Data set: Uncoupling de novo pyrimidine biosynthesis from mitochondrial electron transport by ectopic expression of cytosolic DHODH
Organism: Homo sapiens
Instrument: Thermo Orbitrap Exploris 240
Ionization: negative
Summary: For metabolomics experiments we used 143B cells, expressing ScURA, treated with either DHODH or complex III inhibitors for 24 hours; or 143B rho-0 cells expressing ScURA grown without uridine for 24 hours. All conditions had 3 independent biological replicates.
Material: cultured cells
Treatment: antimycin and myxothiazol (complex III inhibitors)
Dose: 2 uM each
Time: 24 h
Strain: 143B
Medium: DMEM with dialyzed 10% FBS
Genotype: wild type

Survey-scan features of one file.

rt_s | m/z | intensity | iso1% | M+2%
885 | 660.718 | 1.5e6 | 19 | 23
885 | 391.842 | 1.2e6 | - | -
885 | 288.896 | 1.2e6 | - | -
885 | 222.924 | 1.1e6 | - | -
885 | 485.798 | 7.3e5 | - | -
885 | 622.763 | 6.2e5 | - | -
885 | 782.657 | 5.3e5 | - | -
885 | 888.620 | 4.8e5 | - | -
885 | 425.330 | 4.7e5 | - | -
885 | 619.745 | 4.4e5 | - | -
885 | 486.815 | 3.1e5 | - | -
885 | 366.836 | 2.4e5 | - | -
886 | 371.846 | 2.0e6 | 25 | -
886 | 532.772 | 1.3e6 | - | -
886 | 304.870 | 9.8e5 | - | -
886 | 493.785 | 7.9e5 | - | -
886 | 379.833 | 7.2e5 | - | -
886 | 638.737 | 6.2e5 | - | -
886 | 106.041 | 5.4e5 | - | -
886 | 556.752 | 5.3e5 | - | -
886 | 399.829 | 5.3e5 | - | -
886 | 184.929 | 5.0e5 | - | -
886 | 649.727 | 4.1e5 | - | -
886 | 713.700 | 3.7e5 | - | -
886 | 83.025 | 3.6e5 | - | -
886 | 462.796 | 3.2e5 | - | -
886 | 616.754 | 2.5e5 | - | -
886 | 84.009 | 2.3e5 | - | -
887 | 434.813 | 1.7e6 | - | -
887 | 196.939 | 1.7e6 | - | -
887 | 594.747 | 1.6e6 | - | -
887 | 344.861 | 9.8e5 | - | -
887 | 548.746 | 7.5e5 | - | -
887 | 410.833 | 6.8e5 | - | -
887 | 441.801 | 5.7e5 | - | -
887 | 300.872 | 5.5e5 | - | -
887 | 380.851 | 3.8e5 | - | -
887 | 388.851 | 3.8e5 | - | -
887 | 534.770 | 3.7e5 | - | -
887 | 218.927 | 3.2e5 | - | -
887 | 161.958 | 2.3e5 | - | -
887 | 550.744 | 2.2e5 | - | -
887 | 430.993 | 1.9e5 | - | -
887 | 502.789 | 1.8e5 | - | -
887 | 678.691 | 1.6e5 | - | -
888 | 504.756 | 9.5e5 | - | -
888 | 384.815 | 9.0e5 | - | -
888 | 440.802 | 8.4e5 | - | -
888 | 426.807 | 6.0e5 | - | -
888 | 676.692 | 5.8e5 | - | -
888 | 216.916 | 4.8e5 | - | -
888 | 466.761 | 4.7e5 | - | -
888 | 97.984 | 4.2e5 | - | -
888 | 572.726 | 3.9e5 | - | -
888 | 654.711 | 3.8e5 | - | -
888 | 380.832 | 3.4e5 | - | -
888 | 400.789 | 3.1e5 | - | -
888 | 627.732 | 3.0e5 | - | -
888 | 568.761 | 2.8e5 | - | -
888 | 282.888 | 2.3e5 | - | -
888 | 158.950 | 2.3e5 | - | -
888 | 360.835 | 2.2e5 | - | -
888 | 356.832 | 1.8e5 | - | -
888 | 237.134 | 1.7e5 | - | -
888 | 198.905 | 1.4e6 | - | -
888 | 570.728 | 1.3e6 | - | -
888 | 398.791 | 1.2e6 | - | -
888 | 358.799 | 8.4e5 | - | -
888 | 798.631 | 5.0e5 | - | -
888 | 442.781 | 4.3e5 | - | -
888 | 607.736 | 4.0e5 | - | -
888 | 692.666 | 3.3e5 | - | -
888 | 564.720 | 3.1e5 | - | -
888 | 509.758 | 3.1e5 | - | -
888 | 615.723 | 3.1e5 | - | -
888 | 292.828 | 2.9e5 | - | -
888 | 472.833 | 2.8e5 | - | -
888 | 420.799 | 2.6e5 | - | -
888 | 141.974 | 2.6e5 | - | -
888 | 776.648 | 1.8e5 | - | -
889 | 464.763 | 1.7e6 | - | -
889 | 194.908 | 1.5e6 | - | -
889 | 154.915 | 1.0e6 | - | -
889 | 450.787 | 9.7e5 | - | -
889 | 118.958 | 9.0e5 | - | -
889 | 320.844 | 6.7e5 | - | -
889 | 610.720 | 6.3e5 | - | -
889 | 586.702 | 4.6e5 | - | -
889 | 74.968 | 3.4e5 | - | -
889 | 387.820 | 3.2e5 | - | -
889 | 396.825 | 2.7e5 | - | -
889 | 322.842 | 1.6e5 | - | -
889 | 494.784 | 1.6e5 | - | -
889 | 694.665 | 1.4e5 | - | -
890 | 278.852 | 8.1e5 | - | -
890 | 140.940 | 6.9e5 | - | -
890 | 274.887 | 6.2e5 | - | -
890 | 234.895 | 4.4e5 | - | -
890 | 404.825 | 4.2e5 | - | -
890 | 480.737 | 3.5e5 | - | -
890 | 520.730 | 3.2e5 | - | -
890 | 238.898 | 2.9e5 | - | -
890 | 456.776 | 2.5e5 | - | -
890 | 814.604 | 2.2e5 | - | -
890 | 184.961 | 2.0e5 | - | -
891 | 212.913 | 9.2e5 | - | -
891 | 238.859 | 6.4e5 | - | -
891 | 336.818 | 2.6e5 | - | -
891 | 360.797 | 2.6e5 | - | -
891 | 506.754 | 2.6e5 | - | -
891 | 414.765 | 2.5e5 | - | -
891 | 119.002 | 1.9e5 | - | -
891 | 478.770 | 1.4e5 | - | -
892 | 162.948 | 4.9e5 | - | -
892 | 252.905 | 3.5e5 | - | -
892 | 172.926 | 2.4e5 | - | -
893 | 82.030 | 1.4e5 | - | -
894 | 89.024 | 3.9e5 | - | -
894 | 250.869 | 1.4e5 | - | -
895 | 677.692 | 2.0e5 | - | -
895 | 290.861 | 1.9e5 | - | -
895 | 185.118 | 1.4e5 | - | -
897 | 80.012 | 1.8e6 | - | -
897 | 143.108 | 1.4e5 | - | -
897 | 165.041 | 1.3e5 | - | -
898 | 157.087 | 1.4e5 | - | -
899 | 84.009 | 1.6e5 | - | -
900 | 872.646 | 2.3e5 | - | -
900 | 61.005 | 2.0e5 | - | -
900 | 672.727 | 1.6e5 | - | -
900 | 89.043 | 1.3e5 | - | -
901 | 599.750 | 3.2e5 | - | -
901 | 409.837 | 2.5e5 | - | -
901 | 652.731 | 2.0e5 | - | -
901 | 486.815 | 1.6e5 | - | -
902 | 417.824 | 1.8e5 | - | -
902 | 102.056 | 1.5e5 | - | -
902 | 664.740 | 1.3e5 | - | -
902 | 470.806 | 1.3e5 | - | -
902 | 88.040 | 1.2e5 | - | -
902 | 100.040 | 1.2e5 | - | -
902 | 750.708 | 3.1e5 | - | -
902 | 98.967 | 3.0e5 | - | -
902 | 611.758 | 1.8e5 | - | -
902 | 71.014 | 1.6e5 | - | -
902 | 311.881 | 1.4e5 | - | -
902 | 128.997 | 1.2e5 | - | -
903 | 603.771 | 3.2e5 | - | -
903 | 636.757 | 2.8e5 | - | -
903 | 214.937 | 2.0e5 | - | -
903 | 697.726 | 1.5e5 | - | -
903 | 281.161 | 1.5e5 | - | -
903 | 269.249 | 1.5e5 | - | -
903 | 418.839 | 1.4e5 | - | -
903 | 199.000 | 1.1e5 | - | -
903 | 351.873 | 9.8e4 | - | -
904 | 562.798 | 3.3e5 | - | -
904 | 856.673 | 2.3e5 | - | -
904 | 689.739 | 1.9e5 | - | -
904 | 165.041 | 1.7e5 | - | -
905 | 196.939 | 2.1e6 | - | -
905 | 461.837 | 3.5e5 | - | -
905 | 709.735 | 2.8e5 | - | -
905 | 469.824 | 2.6e5 | - | -
905 | 417.841 | 2.1e5 | - | -
905 | 199.134 | 1.6e5 | - | -
906 | 363.859 | 5.4e5 | - | -
906 | 583.775 | 2.5e5 | - | -
906 | 575.788 | 2.2e5 | - | -
906 | 205.160 | 1.1e5 | - | -
907 | 408.854 | 9.5e5 | - | -
907 | 355.872 | 8.8e5 | - | -
907 | 681.752 | 3.4e5 | - | -
907 | 656.753 | 2.7e5 | - | -
907 | 658.751 | 2.1e5 | - | -
907 | 670.761 | 2.0e5 | - | -
909 | 628.770 | 6.6e5 | - | -
909 | 156.946 | 5.1e5 | - | -
909 | 587.797 | 2.9e5 | - | -
909 | 93.001 | 1.4e5 | - | -
910 | 78.959 | 3.9e5 | - | -
910 | 665.778 | 2.1e5 | - | -
911 | 375.868 | 8.7e5 | - | -
911 | 567.801 | 3.0e5 | - | -
911 | 281.249 | 1.7e5 | - | -
912 | 440.860 | 1.2e6 | - | -
912 | 734.735 | 5.5e5 | - | -
912 | 726.748 | 4.7e5 | - | -
912 | 640.779 | 3.9e5 | - | -
912 | 116.929 | 3.8e5 | - | -
912 | 701.748 | 3.8e5 | - | -
912 | 646.765 | 2.9e5 | - | -
912 | 559.814 | 2.9e5 | - | -
912 | 632.793 | 1.9e5 | - | -
912 | 762.717 | 1.7e5 | - | -
912 | 738.757 | 1.5e5 | - | -
912 | 409.356 | 1.4e5 | - | -
913 | 612.796 | 8.2e5 | - | -
913 | 840.699 | 4.7e5 | - | -
913 | 620.783 | 4.0e5 | - | -
913 | 131.071 | 1.0e5 | - | -
913 | 611.777 | 9.5e4 | - | -
914 | 495.805 | 3.1e5 | - | -
914 | 752.728 | 2.1e5 | - | -
914 | 754.731 | 2.1e5 | - | -
914 | 642.777 | 2.0e5 | - | -
915 | 347.885 | 1.1e6 | - | -
915 | 479.831 | 4.6e5 | - | -
915 | 595.784 | 3.1e5 | - | -
915 | 297.244 | 2.0e5 | - | -
915 | 314.900 | 1.9e5 | - | -
915 | 658.774 | 1.9e5 | - | -
915 | 484.850 | 1.8e5 | - | -
915 | 771.743 | 1.3e5 | - | -
916 | 506.832 | 6.4e5 | - | -
916 | 673.766 | 4.5e5 | - | -
916 | 106.041 | 2.5e5 | - | -
916 | 552.810 | 2.2e5 | - | -
916 | 507.815 | 2.1e5 | - | -
916 | 281.161 | 1.5e5 | - | -
916 | 102.056 | 1.4e5 | - | -
916 | 683.267 | 1.3e5 | - | -
917 | 86.975 | 8.6e5 | - | -
917 | 393.863 | 4.8e5 | - | -
917 | 426.849 | 4.4e5 | - | -
917 | 699.747 | 3.3e5 | - | -
917 | 536.813 | 3.3e5 | - | -
917 | 662.775 | 1.8e5 | - | -
917 | 638.778 | 1.8e5 | - | -
917 | 401.369 | 1.1e5 | - | -
918 | 546.825 | 4.5e5 | - | -
918 | 446.845 | 3.9e5 | - | -
918 | 560.797 | 3.6e5 | - | -
918 | 718.761 | 2.8e5 | - | -
918 | 693.762 | 2.6e5 | - | -
918 | 185.118 | 1.7e5 | - | -
918 | 691.760 | 1.7e5 | - | -
918 | 283.259 | 1.7e5 | - | -
918 | 401.870 | 1.6e5 | - | -
918 | 185.155 | 1.3e5 | - | -
918 | 367.881 | 1.1e6 | - | -
918 | 621.766 | 2.6e5 | - | -
918 | 342.882 | 2.2e5 | - | -
918 | 257.240 | 2.1e5 | - | -
918 | 100.002 | 1.4e5 | - | -
918 | 368.383 | 1.3e5 | - | -
918 | 89.043 | 1.2e5 | - | -
918 | 866.680 | 1.2e5 | - | -
918 | 129.092 | 9.1e4 | - | -
919 | 83.025 | 6.6e5 | - | -
919 | 487.818 | 6.1e5 | - | -
919 | 109.041 | 5.6e5 | - | -
919 | 373.867 | 4.9e5 | - | -
919 | 824.725 | 4.5e5 | - | -
919 | 585.795 | 2.5e5 | - | -
919 | 95.025 | 2.4e5 | - | -
919 | 499.827 | 1.5e5 | - | -
919 | 284.898 | 1.3e5 | - | -
919 | 71.014 | 1.3e5 | - | -
920 | 719.743 | 2.1e5 | - | -
920 | 419.844 | 1.9e5 | - | -
920 | 86.025 | 1.3e5 | - | -
921 | 61.000 | 4.7e5 | - | -
921 | 605.792 | 2.8e5 | - | -
921 | 163.062 | 2.5e5 | - | -
921 | 636.757 | 1.9e5 | - | -
921 | 779.731 | 1.8e5 | - | -
921 | 760.716 | 1.4e5 | - | -
921 | 61.010 | 1.1e5 | - | -
921 | 60.975 | 1.0e5 | - | -
922 | 454.832 | 4.0e5 | - | -
922 | 685.775 | 2.2e5 | - | -
923 | 156.946 | 6.5e5 | - | -
923 | 593.783 | 4.0e5 | - | -
923 | 533.795 | 1.9e5 | - | -
923 | 165.041 | 8.9e4 | - | -
924 | 60.987 | 6.2e5 | - | -
924 | 116.929 | 4.4e5 | - | -
924 | 340.881 | 4.0e5 | - | -
924 | 138.941 | 3.7e5 | - | -
924 | 529.810 | 2.2e5 | - | -
924 | 96.009 | 1.2e5 | - | -
926 | 434.836 | 5.6e5 | - | -
926 | 654.752 | 2.9e5 | - | -
926 | 658.752 | 2.8e5 | - | -
926 | 253.217 | 2.5e5 | - | -
926 | 88.040 | 1.6e5 | - | -
926 | 239.140 | 1.4e5 | - | -
928 | 287.899 | 1.8e5 | - | -
929 | 61.000 | 5.6e5 | - | -
929 | 381.854 | 2.9e5 | - | -
929 | 424.828 | 1.9e5 | - | -
929 | 220.887 | 1.7e5 | - | -
929 | 102.064 | 1.2e5 | - | -
929 | 131.071 | 1.1e5 | - | -
930 | 460.818 | 2.5e5 | - | -
930 | 541.783 | 2.2e5 | - | -
930 | 143.071 | 1.5e5 | - | -
931 | 401.850 | 5.1e5 | - | -
931 | 442.823 | 4.7e5 | - | -
931 | 366.843 | 2.5e5 | - | -
931 | 417.824 | 1.5e5 | - | -
931 | 199.134 | 1.1e5 | - | -
932 | 432.815 | 4.5e5 | - | -
932 | 470.841 | 3.6e5 | - | -
932 | 680.733 | 2.3e5 | - | -
932 | 85.030 | 2.0e5 | - | -
933 | 409.837 | 4.1e5 | - | -
933 | 462.819 | 2.5e5 | - | -
933 | 480.814 | 2.2e5 | - | -
933 | 115.076 | 1.6e5 | - | -
933 | 281.161 | 1.5e5 | - | -
933 | 91.040 | 1.3e5 | - | -
934 | 601.770 | 3.3e5 | - | -
934 | 558.795 | 2.3e5 | - | -
934 | 320.885 | 2.0e5 | - | -
934 | 202.953 | 1.1e5 | - | -
935 | 284.898 | 1.2e5 | - | -
936 | 60.999 | 6.1e5 | - | -
936 | 574.769 | 3.5e5 | - | -
936 | 552.787 | 3.3e5 | - | -
936 | 521.787 | 1.8e5 | - | -
936 | 468.805 | 1.8e5 | - | -
936 | 513.800 | 2.1e5 | - | -
936 | 674.725 | 1.8e5 | - | -
936 | 415.822 | 1.6e5 | - | -
936 | 475.807 | 1.1e5 | - | -
937 | 430.849 | 4.9e5 | - | -
937 | 486.815 | 3.3e5 | - | -
937 | 399.849 | 2.2e5 | - | -
937 | 239.140 | 1.8e5 | - | -
938 | 407.835 | 3.9e5 | - | -
938 | 419.845 | 2.3e5 | - | -
938 | 166.994 | 1.9e5 | - | -
938 | 427.832 | 1.8e5 | - | -
938 | 435.818 | 1.7e5 | - | -
938 | 488.801 | 1.4e5 | - | -
939 | 106.041 | 5.5e5 | - | -
939 | 109.041 | 5.3e5 | - | -
939 | 380.851 | 4.6e5 | - | -
939 | 82.030 | 2.3e5 | - | -
939 | 184.961 | 1.3e5 | - | -
939 | 89.043 | 1.2e5 | - | -
940 | 87.045 | 2.4e5 | - | -
940 | 533.796 | 1.7e5 | - | -
941 | 446.822 | 3.8e5 | - | -
941 | 396.844 | 2.7e5 | - | -
941 | 358.869 | 1.7e5 | - | -
942 | 502.789 | 1.9e5 | - | -
943 | 342.895 | 3.7e5 | - | -
943 | 324.885 | 3.2e5 | - | -
943 | 234.894 | 2.3e5 | - | -
943 | 157.087 | 1.4e5 | - | -
943 | 97.041 | 1.4e5 | - | -
943 | 612.736 | 1.1e5 | - | -
944 | 196.939 | 1.8e6 | - | -
944 | 364.877 | 5.2e5 | - | -
944 | 340.858 | 2.5e5 | - | -
945 | 346.866 | 2.1e5 | - | -
945 | 392.856 | 1.8e5 | - | -
945 | 102.064 | 1.3e5 | - | -
946 | 283.259 | 1.7e5 | - | -
947 | 294.904 | 1.1e6 | - | -
947 | 440.860 | 8.8e5 | - | -
947 | 116.929 | 7.4e5 | - | -
947 | 122.968 | 6.8e5 | - | -
947 | 355.872 | 5.2e5 | - | -
947 | 363.859 | 2.3e5 | - | -
947 | 281.249 | 2.0e5 | - | -
948 | 196.939 | 1.8e6 | - | -
948 | 582.769 | 2.9e5 | - | -
948 | 184.961 | 1.6e5 | - | -
949 | 68.014 | 2.8e5 | - | -
949 | 297.244 | 1.5e5 | - | -
949 | 143.108 | 1.3e5 | - | -
951 | 298.906 | 2.3e5 | - | -
952 | 258.913 | 9.1e5 | - | -
952 | 253.217 | 3.1e5 | - | -
952 | 478.841 | 3.0e5 | - | -
952 | 396.825 | 2.0e5 | - | -
952 | 239.140 | 1.8e5 | - | -
953 | 106.041 | 5.3e5 | - | -
953 | 241.217 | 2.2e5 | - | -
953 | 354.853 | 1.9e5 | - | -
953 | 494.815 | 2.0e5 | - | -
953 | 460.830 | 1.7e5 | - | -
953 | 102.056 | 1.5e5 | - | -
955 | 636.794 | 2.8e5 | - | -
955 | 60.981 | 2.3e5 | - | -
956 | 274.887 | 5.2e5 | - | -
956 | 454.822 | 3.9e5 | - | -
957 | 438.848 | 4.8e5 | - | -
957 | 652.768 | 2.2e5 | - | -
958 | 86.025 | 1.9e5 | - | -
958 | 116.929 | 1.6e5 | - | -
958 | 95.025 | 1.4e5 | - | -
959 | 432.840 | 4.1e5 | - | -
959 | 218.921 | 3.8e5 | - | -
959 | 674.749 | 1.4e5 | - | -
960 | 89.024 | 5.5e5 | - | -
